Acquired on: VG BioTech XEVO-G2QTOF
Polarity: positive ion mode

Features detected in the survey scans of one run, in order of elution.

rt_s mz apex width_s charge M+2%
667 657.264 6.3e2 1 1 -
667 240.158 6.3e2 3 - -
667 146.980 8.1e2 5 - -
667 652.279 5.9e2 3 - -
668 282.280 1.2e3 3 1 -
668 621.216 7.9e2 1 - -
668 1280.517 5.9e2 1 - -
668 607.262 9.9e2 1 - -
668 641.259 6.6e2 2 - -
668 622.217 7.2e2 1 - -
668 226.184 6.2e2 1 - -
668 651.282 1.5e3 2 - -
668 1231.529 9.1e2 1 1 -
668 599.403 6.9e2 1 1 -
668 625.288 5.6e2 1 - -
668 144.982 1.8e3 21 - -
668 1231.545 1.1e3 1 - -
668 240.161 7.0e2 3 - -
668 225.168 1.4e3 3 - -
668 282.223 7.3e2 1 1 -
669 200.164 5.6e2 3 - -
669 1230.549 1.4e3 1 - -
669 647.229 6.9e2 1 - -
669 639.264 5.5e2 0 - -
669 659.229 1.6e3 3 - -
669 282.219 5.6e2 2 - -
669 592.261 1.4e3 0 - -
669 599.417 6.9e2 3 1 -
669 226.181 9.0e2 3 - -
670 599.406 9.1e2 1 1 -
670 631.238 1.5e3 1 - -
670 594.215 9.8e2 1 - -
670 653.275 8.1e2 1 - -
670 680.273 6.4e2 2 - -
670 607.256 1.3e3 2 - -
670 659.272 8.7e2 1 - -
670 640.264 7.4e2 1 - -
671 1188.573 1.0e3 1 - -
671 681.283 6.2e2 1 - -
671 1223.510 6.0e2 3 - -
671 273.132 9.1e2 3 - -
671 1184.539 8.4e2 2 - -
671 657.258 1.8e3 2 - -
671 593.567 1.2e3 1 - -
671 681.267 7.5e2 2 - -
671 653.262 6.8e2 1 1 -
671 594.222 1.1e3 3 - -
671 1229.524 6.2e2 2 1 -
671 597.281 6.1e2 1 - -
671 642.265 1.5e3 3 - -
671 1229.542 5.6e2 1 1 -
672 657.269 1.4e3 1 1 -
672 597.291 5.6e2 1 - -
672 639.259 7.0e2 1 1 -
672 658.270 8.2e2 0 - -
672 1188.538 7.5e2 1 - -
672 1213.554 7.3e2 2 - -
672 624.258 7.6e2 1 - -
672 656.292 7.0e2 1 - -
673 656.285 6.9e2 2 - -
673 593.190 5.8e2 1 - -
673 673.280 6.9e2 1 1 -
673 271.275 1.4e3 3 - -
673 600.422 9.9e2 1 - -
673 622.279 1.5e3 4 - -
673 207.161 5.8e2 1 - -
673 632.240 8.1e2 4 - -
673 673.295 5.7e2 1 - -
673 1187.536 5.6e2 1 - -
673 661.412 9.0e2 1 - -
674 641.277 6.2e2 1 - -
674 299.706 6.1e2 1 - -
674 226.183 9.3e2 1 - -
674 158.116 6.1e2 2 - -
674 181.122 1.6e3 3 - -
674 240.160 8.8e2 4 - -
674 479.281 8.3e2 3 - -
675 299.701 8.4e2 2 - -
675 299.201 1.3e3 4 - -
675 207.157 5.7e2 1 - -
675 153.138 5.6e2 3 - -
675 638.267 7.4e2 1 - -
675 622.272 1.3e3 1 - -
676 299.704 6.2e2 1 - -
676 637.266 8.3e2 2 - -
676 130.159 6.5e2 3 - -
676 171.149 5.9e2 4 - -
676 153.140 5.6e2 2 - -
676 200.166 7.6e2 4 - -
676 130.158 5.7e2 1 - -
677 128.107 1.9e3 11 1 -
677 102.128 1.3e3 11 - -
677 600.423 7.1e2 0 - -
677 659.229 5.7e2 3 1 -
677 525.224 6.5e2 1 - -
678 153.136 6.3e2 1 - -
678 240.162 7.5e2 1 - -
678 615.403 6.1e2 2 1 -
678 631.232 5.8e2 1 - -
678 299.200 1.2e3 5 - -
678 226.180 1.1e3 8 - -
678 422.303 7.9e2 4 - -
678 639.284 1.8e3 2 - -
678 384.349 1.1e3 1 1 -
678 479.278 5.8e2 2 1 -
678 661.255 1.0e3 1 - -
679 600.415 1.4e3 3 - -
679 479.282 7.4e2 1 1 -
680 384.340 6.0e2 2 - -
680 225.168 1.6e3 11 - -
680 245.113 7.6e2 2 - -
680 661.412 6.4e2 2 - -
680 153.138 7.4e2 5 - -
680 600.422 6.7e2 1 1 -
680 240.159 9.8e2 4 - -
680 639.274 8.0e2 1 - -
680 653.297 5.5e2 2 - -
680 200.164 5.8e2 3 - -
681 171.149 6.4e2 4 - -
681 135.080 5.6e2 2 - -
681 525.226 9.4e2 2 - -
681 289.142 5.6e2 3 - -
681 639.289 9.1e2 1 - -
681 104.107 1.2e3 7 - -
682 158.117 1.1e3 7 - -
682 640.292 6.3e2 1 - -
682 207.155 5.6e2 1 - -
682 594.268 5.7e2 1 - -
683 647.248 1.0e3 1 - -
683 1253.552 1.2e3 1 - -
683 611.298 6.1e2 1 - -
683 647.260 7.7e2 2 - -
684 671.276 7.1e2 2 - -
684 638.275 1.7e3 4 - -
684 694.290 9.0e2 4 - -
684 621.277 7.3e2 1 - -
684 1229.586 6.2e2 1 - -
684 608.230 1.3e3 4 - -
684 611.307 8.8e2 1 - -
684 1258.578 8.0e2 1 - -
684 637.268 7.3e2 2 - -
684 1229.559 6.8e2 2 - -
684 637.253 6.0e2 1 - -
684 608.201 5.5e2 1 - -
685 1253.539 1.6e3 4 - -
685 1257.566 8.9e2 4 - -
685 653.278 6.6e2 2 1 -
685 274.640 6.6e2 5 2 -
685 673.288 8.0e2 3 1 -
685 274.139 1.8e3 4 - -
685 652.274 1.2e3 1 - -
685 671.268 9.4e2 3 - -
685 653.286 8.8e2 3 - -
685 1254.541 5.9e2 3 1 -
687 621.285 7.8e2 1 - -
688 622.273 6.5e2 1 - -
688 675.257 9.5e2 3 - -
688 607.236 6.4e2 1 - -
688 655.277 1.0e3 1 - -
688 639.279 9.5e2 1 - -
689 579.264 7.1e2 2 - -
689 153.138 5.8e2 4 - -
689 281.294 1.3e3 2 - -
689 593.278 1.0e3 6 - -
689 310.313 8.5e2 2 1 -
689 128.107 1.6e3 11 1 -
689 104.107 6.3e2 5 - -
689 651.283 6.4e2 1 - -
689 653.300 1.3e3 2 1 -
689 225.168 1.2e3 5 - -
689 525.237 5.8e2 1 - -
690 430.249 6.6e2 1 - -
690 281.287 7.1e2 1 - -
690 279.159 8.5e2 3 - -
690 621.266 7.7e2 5 - -
690 167.033 6.5e2 3 - -
690 490.292 6.3e2 1 - -
690 985.641 1.0e3 2 - -
690 646.244 7.7e2 1 - -
690 226.180 7.5e2 9 - -
690 525.226 6.5e2 2 - -
690 171.149 5.7e2 12 - -
691 281.294 9.7e2 2 - -
691 240.160 6.7e2 3 - -
691 942.639 7.2e2 0 - -
691 392.288 1.4e3 1 - -
691 810.533 7.5e2 1 - -
691 942.625 1.3e3 0 - -
691 225.168 1.1e3 8 - -
691 525.232 7.1e2 2 - -
692 942.607 6.5e2 1 - -
692 430.240 5.5e2 1 - -
692 788.610 6.4e2 3 1 -
692 645.232 7.1e2 1 - -
693 645.251 1.6e3 4 - -
693 609.291 6.9e2 1 - -
693 899.597 9.0e2 1 - -
693 942.623 9.8e2 1 - -
693 429.250 9.5e2 1 - -
693 985.649 6.3e2 1 - -
693 766.520 1.1e3 4 - -
693 593.279 7.0e2 2 - -
693 490.293 7.8e2 3 2 -
693 898.597 1.3e3 7 - -
693 656.544 8.3e2 1 1 -
693 512.304 7.9e2 9 - -
693 811.541 5.6e2 2 - -
694 606.287 7.6e2 1 - -
694 135.080 5.5e2 5 - -
694 700.557 8.8e2 5 - -
694 606.299 6.1e2 1 - -
694 429.243 1.0e3 2 - -
694 656.535 1.0e3 2 - -
694 941.602 9.5e2 1 - -
694 941.638 8.7e2 2 - -
694 854.547 6.5e2 0 - -
694 942.620 8.6e2 2 - -
694 568.478 7.5e2 1 - -
694 429.232 7.0e2 2 - -
695 744.577 6.4e2 2 - -
695 646.249 6.2e2 3 - -
695 810.542 1.1e3 6 - -
695 225.166 9.1e2 1 - -
695 941.619 1.6e3 4 - -
695 289.143 5.9e2 3 - -
695 490.288 5.8e2 3 - -
695 612.513 9.6e2 3 - -
695 568.469 6.6e2 1 - -
695 810.528 6.6e2 1 - -
695 764.534 6.1e2 4 - -
696 612.503 8.7e2 4 - -
696 240.160 5.6e2 4 - -
696 678.461 7.7e2 3 - -
696 524.452 6.4e2 2 1 -
696 621.279 6.2e2 1 - -
696 585.454 7.4e2 1 - -
696 457.328 7.8e2 1 1 28
696 590.412 6.9e2 4 - -
696 810.564 5.6e2 1 - -
696 501.358 1.5e3 4 1 -
696 766.523 9.4e2 3 - -
697 941.638 6.8e2 1 1 -
697 854.573 1.1e3 2 - -
697 545.384 1.7e3 4 - -
697 854.560 9.5e2 2 - -
698 787.461 6.0e2 2 - -
698 898.623 6.1e2 1 - -
698 809.524 8.6e2 1 - -
698 898.591 6.3e2 1 - -
698 289.143 6.5e2 2 - -
699 721.498 1.1e3 1 - -
699 765.520 1.5e3 2 - -
699 722.489 5.5e2 2 - -
699 413.302 6.7e2 4 - -
699 941.631 6.2e2 2 - -
699 457.328 8.2e2 1 - -
699 226.179 5.8e2 5 - -
699 898.590 6.3e2 2 - -
699 721.471 6.0e2 1 - -
700 645.242 7.8e2 1 - -
700 853.558 1.2e3 1 - -
700 765.511 1.1e3 3 1 -
700 226.183 6.0e2 2 - -
700 457.276 6.3e2 1 - -
700 289.141 6.3e2 3 - -
700 589.417 5.9e2 2 - -
700 589.405 5.6e2 2 - -
701 245.117 9.4e2 1 - -
702 608.297 1.1e3 4 - -
702 135.082 5.5e2 2 - -
702 941.619 6.3e2 4 - -
702 158.117 1.1e3 22 - -
702 226.180 5.9e2 4 - -
703 240.160 6.8e2 4 - -
703 245.115 1.2e3 16 - -
703 225.168 9.4e2 7 1 -
703 457.271 7.8e2 4 - -
704 525.226 9.4e2 4 1 -
704 289.138 5.6e2 1 - -
704 245.113 8.3e2 1 - -
704 419.312 6.5e2 3 - -
704 146.980 5.6e2 4 - -
704 645.243 8.2e2 2 - -
704 153.139 6.6e2 4 - -
704 289.143 5.8e2 1 - -
705 525.235 5.6e2 1 - -
705 608.280 5.6e2 1 - -
706 171.149 5.6e2 3 - -
707 144.982 1.3e3 18 - -
707 525.224 6.0e2 1 - -
708 335.198 6.6e2 3 - -
708 637.409 6.8e2 1 - -
708 608.295 7.2e2 5 - -
708 607.307 5.8e2 1 - -
709 349.178 5.7e2 3 - -
709 226.179 6.8e2 4 - -
709 815.498 7.5e2 1 - -
709 525.230 5.5e2 1 - -
710 637.407 5.8e2 1 - -
710 607.288 1.5e3 5 - -
711 792.555 7.4e2 2 - -
711 289.140 6.3e2 6 - -
711 787.431 9.2e2 3 - -
711 793.567 5.5e2 2 - -
712 747.405 6.1e2 2 - -
712 613.482 6.9e2 2 1 -
712 225.167 8.8e2 6 - -
712 787.446 8.7e2 1 - -
712 289.139 6.9e2 3 - -
712 707.381 5.8e2 1 - -
712 525.222 5.8e2 3 - -
713 245.114 1.2e3 4 - -
713 613.486 6.3e2 2 - -
713 787.442 7.1e2 1 - -
713 335.198 5.7e2 3 - -
713 240.158 5.7e2 4 - -
713 226.180 6.0e2 2 - -
714 158.115 7.6e2 1 - -
714 607.291 1.1e3 2 - -
714 969.652 5.6e2 1 1 33
714 525.230 5.5e2 2 - -
715 813.472 1.4e3 1 - -
715 607.300 8.1e2 3 - -
715 969.634 5.6e2 2 - -
715 289.137 6.8e2 1 - -
715 607.290 1.1e3 3 1 -
716 925.601 6.5e2 3 - -
716 504.304 6.4e2 2 - -
717 925.640 1.1e3 2 1 -
717 525.222 6.3e2 3 - -
718 153.138 6.7e2 7 - -
718 838.572 6.6e2 2 - -
718 969.644 8.8e2 2 - -
718 526.320 5.5e2 4 - -
719 749.530 9.9e2 1 1 -
719 793.563 8.5e2 1 - -
719 793.546 9.4e2 1 - -
719 881.596 1.3e3 6 - -
719 837.553 6.0e2 1 - -
719 705.502 7.8e2 2 - -
719 504.311 6.8e2 0 - -
720 749.519 1.1e3 5 - -
720 838.575 6.5e2 1 - -
720 881.579 5.9e2 1 - -
720 925.620 1.2e3 6 - -
720 661.460 8.8e2 1 - -
720 882.595 7.3e2 4 1 -
720 158.119 6.0e2 1 - -
720 661.467 8.4e2 5 - -
720 607.291 7.2e2 2 - -
720 837.570 1.1e3 7 - -
720 705.493 9.4e2 3 1 -
720 969.656 7.7e2 3 - -
721 793.544 1.2e3 2 - -
722 793.530 5.9e2 3 - -
722 573.412 8.2e2 1 - -
722 793.541 9.8e2 3 - -
722 617.441 1.0e3 1 - -
722 793.560 6.9e2 2 - -
722 607.302 6.0e2 3 - -
722 225.168 8.8e2 3 - -
723 749.512 7.5e2 1 - -
723 617.443 7.8e2 1 - -
724 245.116 1.2e3 11 - -
724 573.422 5.7e2 1 - -
724 749.522 5.5e2 2 - -
724 925.627 5.9e2 2 - -
725 289.141 6.4e2 6 - -
725 146.980 5.6e2 4 - -
725 225.167 7.3e2 1 - -
726 158.117 8.0e2 7 - -
726 226.181 6.3e2 1 - -
726 525.227 6.2e2 1 - -
726 465.332 1.3e3 1 1 -
727 225.169 6.2e2 2 - -
727 245.115 1.2e3 7 - -
727 130.159 6.5e2 5 - -
727 465.336 1.6e3 2 - -
728 427.375 7.7e2 1 - -
728 146.981 5.9e2 3 - -
728 607.294 7.6e2 4 1 -
729 225.167 7.2e2 1 - -
729 226.183 6.8e2 1 - -
729 465.335 1.2e3 3 - -
732 226.183 6.0e2 1 - -
732 226.179 6.2e2 1 1 -
733 225.169 7.8e2 5 - -
734 130.159 6.3e2 2 - -
734 153.138 6.1e2 3 - -
736 171.150 6.4e2 1 - -
736 607.291 7.5e2 5 1 -
736 226.181 5.7e2 3 1 -
736 245.113 8.2e2 1 - -
737 153.140 6.7e2 0 - -
738 289.142 7.6e2 2 - -
738 158.118 8.1e2 3 1 -
738 607.299 6.4e2 3 - -
739 225.168 8.4e2 7 - -
740 245.116 1.1e3 15 - -
741 289.142 7.6e2 3 - -
